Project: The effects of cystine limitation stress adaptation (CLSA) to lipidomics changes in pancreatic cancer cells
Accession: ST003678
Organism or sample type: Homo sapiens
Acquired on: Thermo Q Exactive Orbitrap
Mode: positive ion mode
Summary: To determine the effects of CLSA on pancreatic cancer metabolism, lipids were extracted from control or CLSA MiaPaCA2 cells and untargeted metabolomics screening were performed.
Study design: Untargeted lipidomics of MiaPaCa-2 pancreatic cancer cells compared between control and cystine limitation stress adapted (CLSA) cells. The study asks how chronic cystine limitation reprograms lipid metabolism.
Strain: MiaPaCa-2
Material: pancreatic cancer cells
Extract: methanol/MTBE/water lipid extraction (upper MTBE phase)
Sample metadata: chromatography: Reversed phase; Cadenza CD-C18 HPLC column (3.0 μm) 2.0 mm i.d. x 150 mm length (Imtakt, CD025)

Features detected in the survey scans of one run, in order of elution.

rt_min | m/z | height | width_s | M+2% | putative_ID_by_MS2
26.16 | 804.684 | 1.0e7 | 16 | 13 | PC O-38:0, C46H94NO7P [M+H]+
26.22 | 829.716 | 8.6e6 | 13 | - |
26.27 | 676.660 | 2.0e7 | 13 | - | Cer 44:2;O2, C44H85NO3 [M+H]+
26.27 | 872.710 | 1.7e7 | 19 | 16 | C50H98NO8P [M+H]+
26.27 | 777.781 | 7.8e6 | 13 | - |
26.38 | 186.222 | 5.4e7 | 343 | - |
26.38 | 856.679 | 1.4e7 | 12 | - | C49H95NO8P+
26.38 | 962.838 | 1.2e7 | 12 | 25 |
26.38 | 878.744 | 9.3e6 | 12 | 18 |
26.47 | 650.645 | 1.8e8 | 10 | 11 |
26.47 | 751.765 | 3.6e7 | 14 | 15 |
26.47 | 852.729 | 2.5e7 | 10 | 20 |
26.47 | 936.822 | 2.5e7 | 14 | 25 |
26.47 | 737.749 | 1.3e7 | 10 | 12 |
26.47 | 709.719 | 1.2e7 | 10 | - |
26.47 | 894.776 | 1.1e7 | 10 | - |
26.47 | 922.806 | 1.1e7 | 14 | 23 |
26.47 | 908.790 | 9.7e6 | 14 | - |
26.47 | 723.734 | 9.6e6 | 10 | - |
26.55 | 830.663 | 5.1e7 | 11 | 16 | C47H93NO8P+
26.55 | 910.806 | 1.8e7 | 11 | 21 |
26.55 | 826.713 | 1.5e7 | 11 | 16 |
26.55 | 896.789 | 7.3e6 | 15 | - |
26.55 | 868.758 | 7.0e6 | 11 | - |
26.55 | 882.775 | 6.1e6 | 11 | - |
26.55 | 866.780 | 6.0e6 | 11 | - |
26.55 | 950.875 | 5.9e6 | 11 | - |
26.66 | 843.731 | 1.0e7 | 13 | - | SM 44:1;O2, C49H99N2O6P [M+H]+
26.72 | 840.729 | 1.1e7 | 9 | - | HexCer 44:1;O2, C50H97NO8 [M+H]+
26.77 | 144.175 | 9.3e6 | 126 | - | C9H22N+
26.77 | 158.190 | 6.4e6 | 127 | - | C10H24N+
26.81 | 172.206 | 7.2e6 | 242 | - | C11H26N+
26.86 | 664.660 | 1.0e7 | 9 | - |
26.86 | 670.634 | 9.0e6 | 9 | - |
27.05 | 900.742 | 9.0e6 | 14 | 17 | PC 44:1, C52H102NO8P [M+H]+
27.08 | 880.718 | 1.2e8 | 12 | - |
27.08 | 964.811 | 3.9e7 | 17 | - |
27.08 | 922.765 | 1.3e7 | 9 | - |
27.08 | 868.739 | 9.8e6 | 20 | - |
27.08 | 842.723 | 9.5e6 | 12 | - |
27.08 | 187.225 | 7.2e6 | 345 | - |
27.14 | 874.726 | 8.4e6 | 9 | - | PC 42:0, C50H100NO8P [M+H]+
27.14 | 880.758 | 6.6e6 | 11 | - |
27.23 | 792.707 | 3.5e7 | 14 | 17 |
27.23 | 818.723 | 2.6e7 | 14 | 16 |
27.23 | 876.801 | 1.9e7 | 14 | 21 |
27.23 | 970.785 | 1.1e7 | 11 | - |
27.23 | 903.820 | 9.3e6 | 16 | - |
27.23 | 862.785 | 7.7e6 | 14 | - |
27.23 | 834.755 | 6.6e6 | 10 | - |
27.28 | 766.692 | 2.1e7 | 10 | - | TG 44:1, C47H88O6 [M+NH4]+
27.28 | 850.785 | 1.3e7 | 10 | 21 |
27.36 | 920.770 | 2.3e7 | 18 | - |
27.36 | 1004.864 | 9.6e6 | 21 | - |
27.41 | 894.754 | 3.7e7 | 10 | - |
27.41 | 844.739 | 2.2e7 | 21 | - |
27.41 | 978.848 | 1.4e7 | 13 | - |
27.41 | 928.832 | 9.5e6 | 46 | - |
27.41 | 936.801 | 6.0e6 | 10 | - |
27.45 | 946.786 | 1.9e7 | 13 | - |
27.45 | 868.739 | 1.7e7 | 10 | - |
27.45 | 972.801 | 1.1e7 | 13 | - | C63H106NO6+
27.45 | 1030.880 | 6.1e6 | 13 | - |
27.50 | 806.723 | 1.3e7 | 13 | - | C50H96NO6+
27.50 | 832.739 | 1.1e7 | 13 | - |
27.53 | 922.785 | 4.7e7 | 15 | 23 |
27.53 | 780.707 | 8.2e6 | 10 | - | TG 45:1, C48H90O6 [M+NH4]+
27.53 | 858.754 | 7.6e6 | 16 | - | C54H100NO6+
27.53 | 992.863 | 6.5e6 | 13 | - |
27.53 | 864.801 | 6.5e6 | 10 | - |
27.53 | 998.816 | 5.9e6 | 10 | - |
27.58 | 896.770 | 7.5e7 | 10 | - |
27.58 | 980.864 | 3.2e7 | 9 | - | C63H114NO6+
27.58 | 954.847 | 2.0e7 | 13 | - |
27.58 | 1006.879 | 1.8e7 | 13 | 24 |
27.58 | 938.817 | 1.5e7 | 12 | - |
27.58 | 966.847 | 1.4e7 | 12 | - |
27.58 | 940.831 | 1.1e7 | 13 | - |
27.58 | 952.832 | 9.8e6 | 17 | - |
27.58 | 926.817 | 7.3e6 | 13 | - |
27.58 | 1032.894 | 7.0e6 | 12 | - | C67H118NO6+
27.58 | 964.832 | 6.8e6 | 21 | - |
27.62 | 870.754 | 4.8e7 | 10 | - |
27.62 | 912.801 | 9.8e6 | 10 | - | C58H106NO6+
27.62 | 908.769 | 6.2e6 | 8 | - |
27.67 | 930.848 | 3.7e7 | 21 | - |
27.67 | 889.805 | 1.0e7 | 18 | - |
27.70 | 890.816 | 2.5e7 | 12 | - |
27.70 | 862.785 | 2.3e7 | 14 | - |
27.70 | 914.816 | 1.2e7 | 20 | - |
27.72 | 820.739 | 1.7e8 | 10 | 17 | TG 48:2, C51H94O6 [M+NH4]+
27.72 | 904.832 | 5.6e7 | 12 | 22 |
27.75 | 846.754 | 1.5e8 | 14 | 22 |
27.75 | 794.723 | 1.4e8 | 9 | 16 |
27.75 | 878.816 | 4.3e7 | 9 | 21 |
27.75 | 931.851 | 2.6e7 | 18 | 9 |
27.75 | 864.800 | 1.9e7 | 9 | 20 |
27.75 | 888.801 | 1.7e7 | 16 | - |
27.75 | 974.816 | 7.1e6 | 9 | - |
27.78 | 948.801 | 3.3e7 | 8 | - |
27.78 | 836.770 | 2.0e7 | 9 | - |
27.78 | 850.786 | 1.3e7 | 9 | - |
27.78 | 910.786 | 9.2e6 | 11 | - | C58H104NO6+
27.78 | 1032.894 | 6.3e6 | 8 | - |
27.82 | 872.770 | 8.4e7 | 17 | - |
27.82 | 768.707 | 3.7e7 | 8 | 11 |
27.82 | 852.801 | 1.6e7 | 8 | - |
27.82 | 884.770 | 6.5e6 | 8 | - |
27.85 | 922.785 | 7.4e7 | 10 | - |
27.85 | 956.863 | 2.5e7 | 19 | - |
27.85 | 1006.879 | 1.8e7 | 10 | - |
27.85 | 992.863 | 7.8e6 | 12 | - |
27.85 | 964.832 | 6.7e6 | 8 | - |
27.88 | 896.770 | 3.6e7 | 8 | - |
27.88 | 688.603 | 3.3e7 | 8 | 14 | CE 20:5, C47H74O2 [M+NH4]+
27.92 | 834.754 | 6.8e7 | 10 | - | TG 49:2, C52H96O6 [M+NH4]+
27.92 | 950.816 | 3.9e7 | 10 | 33 |
27.92 | 860.770 | 3.9e7 | 12 | - | TG 51:3, C54H98O6 [M+NH4]+
27.92 | 886.786 | 2.1e7 | 12 | - |
27.92 | 980.864 | 1.1e7 | 12 | - |
27.92 | 1034.911 | 9.6e6 | 10 | - |
27.95 | 808.739 | 4.1e7 | 11 | 18 |
27.95 | 1008.895 | 3.2e7 | 8 | 27 |
27.95 | 966.848 | 1.5e7 | 12 | - |
27.95 | 994.879 | 1.4e7 | 8 | 43 |
27.95 | 893.836 | 9.0e6 | 8 | - |
27.98 | 924.801 | 1.5e8 | 11 | - |
27.98 | 982.879 | 2.9e7 | 12 | - |
27.98 | 940.832 | 1.4e7 | 15 | - | C60H110NO6+
27.98 | 968.862 | 1.4e7 | 14 | - |
27.98 | 955.851 | 6.4e6 | 16 | - |
28.02 | 714.618 | 1.2e8 | 9 | 15 | CE 22:6, C49H76O2 [M+NH4]+
28.02 | 898.785 | 1.2e8 | 15 | - |
28.02 | 944.863 | 3.2e7 | 16 | - |
28.02 | 369.351 | 8.9e6 | 9 | - |
28.06 | 958.879 | 6.1e7 | 12 | 24 |
28.06 | 916.833 | 2.8e7 | 16 | - |
28.06 | 984.893 | 2.2e7 | 11 | - |
28.06 | 942.847 | 1.3e7 | 31 | - |
28.06 | 970.878 | 1.3e7 | 15 | - |
28.06 | 912.801 | 8.0e6 | 20 | - |
28.10 | 848.770 | 5.6e8 | 12 | 17 |
28.10 | 874.785 | 3.2e8 | 14 | 21 |
28.10 | 900.800 | 1.4e8 | 14 | - |
28.10 | 932.863 | 8.5e7 | 12 | 19 |
28.10 | 890.816 | 4.2e7 | 14 | - |
28.16 | 822.754 | 4.3e8 | 9 | 18 | TG 48:1, C51H96O6 [M+NH4]+
28.16 | 906.848 | 6.9e7 | 9 | 19 |
28.16 | 892.831 | 3.5e7 | 9 | - |
28.19 | 864.798 | 3.5e7 | 14 | - |
28.19 | 951.819 | 6.3e6 | 8 | - |
28.22 | 796.739 | 1.5e8 | 8 | 15 | TG 46:0, C49H94O6 [M+NH4]+
28.22 | 716.634 | 8.3e7 | 8 | 16 |
28.22 | 880.831 | 3.3e7 | 8 | - |
28.22 | 952.832 | 2.6e7 | 15 | - |
28.22 | 852.801 | 1.1e7 | 9 | - | C53H106NO6+
28.22 | 839.786 | 9.4e6 | 13 | - |
28.22 | 978.847 | 5.9e6 | 15 | - |
28.26 | 926.817 | 9.2e7 | 11 | - |
28.26 | 888.801 | 6.6e7 | 11 | - |
28.26 | 914.816 | 1.8e7 | 12 | - | TG 55:4, C58H104O6 [M+NH4]+
28.26 | 369.351 | 1.6e7 | 9 | - |
28.26 | 1010.910 | 1.2e7 | 12 | - |
28.26 | 968.863 | 6.4e6 | 12 | - |
28.26 | 996.894 | 5.9e6 | 12 | - |
28.30 | 862.785 | 1.9e8 | 10 | - |
28.30 | 690.618 | 6.1e7 | 9 | 15 | CE 20:4, C47H76O2 [M+NH4]+
28.34 | 836.770 | 1.3e8 | 9 | 18 |
28.34 | 908.806 | 1.0e7 | 7 | - |
28.34 | 940.832 | 6.0e6 | 15 | - |
28.38 | 902.817 | 4.4e8 | 11 | 21 |
28.38 | 986.910 | 6.1e7 | 8 | - |
28.38 | 928.831 | 4.3e7 | 12 | - |
28.38 | 972.895 | 3.7e7 | 11 | 23 |
28.38 | 944.864 | 3.4e7 | 8 | - |
28.38 | 882.791 | 9.3e6 | 8 | - |
28.38 | 1012.923 | 6.2e6 | 15 | - |
28.41 | 810.754 | 1.6e7 | 11 | 17 |
28.44 | 876.801 | 9.0e8 | 7 | 20 | TG 52:2, C55H102O6 [M+NH4]+
28.44 | 960.895 | 1.3e8 | 7 | 23 |
28.44 | 946.879 | 6.6e7 | 15 | - |
28.44 | 918.849 | 5.8e7 | 9 | - |
28.44 | 910.821 | 1.2e7 | 9 | - |
28.50 | 850.786 | 7.6e8 | 9 | 19 |
28.50 | 934.879 | 1.2e8 | 9 | 21 |
28.50 | 920.863 | 5.5e7 | 9 | - |
28.50 | 892.830 | 5.1e7 | 12 | - |
28.50 | 666.618 | 1.1e7 | 8 | - | CE 18:2, C45H76O2 [M+NH4]+
28.53 | 884.807 | 1.4e7 | 9 | - |
28.56 | 916.832 | 3.0e7 | 10 | - |
28.56 | 692.634 | 1.7e7 | 10 | 11 |
28.56 | 954.847 | 1.3e7 | 16 | - | C61H108O6 [M+NH4]+
28.56 | 858.791 | 7.3e6 | 8 | - |
28.59 | 824.770 | 3.6e8 | 8 | 17 |
28.59 | 890.817 | 1.2e8 | 8 | - |
28.59 | 908.863 | 7.8e7 | 8 | 21 |
28.59 | 718.650 | 6.0e7 | 8 | 16 | CE 22:4, C49H80O2 [M+NH4]+
28.59 | 894.846 | 3.5e7 | 10 | 19 |
28.59 | 881.836 | 1.7e7 | 8 | - |
28.63 | 860.806 | 1.8e7 | 14 | - |
